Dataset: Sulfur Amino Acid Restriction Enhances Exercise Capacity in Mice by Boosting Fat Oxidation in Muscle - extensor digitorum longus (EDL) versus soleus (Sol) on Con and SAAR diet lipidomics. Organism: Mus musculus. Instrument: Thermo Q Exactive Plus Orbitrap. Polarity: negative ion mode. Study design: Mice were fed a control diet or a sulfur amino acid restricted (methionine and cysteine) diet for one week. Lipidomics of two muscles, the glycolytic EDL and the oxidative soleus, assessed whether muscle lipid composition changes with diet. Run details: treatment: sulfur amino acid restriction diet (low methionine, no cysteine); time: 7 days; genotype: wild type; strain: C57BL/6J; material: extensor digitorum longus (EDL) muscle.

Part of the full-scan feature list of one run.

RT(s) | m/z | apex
1145 | 724.726 | 1.2e5
1146 | 675.704 | 4.0e5
1146 | 689.719 | 2.2e5
1146 | 794.762 | 1.9e5
1146 | 916.574 | 1.3e5
1146 | 506.205 | 1.1e5
1146 | 353.216 | 9.9e4
1147 | 987.787 | 1.3e5
1147 | 424.178 | 1.2e5
1149 | 885.676 | 4.3e5
1149 | 704.738 | 2.2e5
1149 | 585.539 | 1.1e5
1149 | 290.969 | 1.0e5
1150 | 909.675 | 2.6e5
1150 | 835.659 | 2.1e5
1150 | 396.146 | 1.5e5
1150 | 727.531 | 1.0e5
1152 | 717.750 | 3.4e5
1152 | 760.292 | 1.4e5
1152 | 752.758 | 1.1e5
1152 | 368.362 | 1.0e5
1153 | 909.505 | 3.2e5
1153 | 667.497 | 2.5e5
1153 | 501.206 | 2.4e5
1153 | 777.619 | 1.3e5
1154 | 535.546 | 6.6e5
1154 | 703.735 | 4.5e5
1154 | 882.489 | 2.3e5
1154 | 989.757 | 1.7e5
1154 | 410.162 | 1.4e5
1154 | 690.722 | 1.3e5
1154 | 353.343 | 1.0e5
1156 | 718.753 | 1.8e5
1156 | 737.740 | 1.0e5
1157 | 911.691 | 6.8e5
1157 | 935.690 | 4.4e5
1157 | 751.756 | 1.8e5
1157 | 808.779 | 1.1e5
1158 | 861.676 | 1.1e6
1158 | 804.367 | 3.2e5
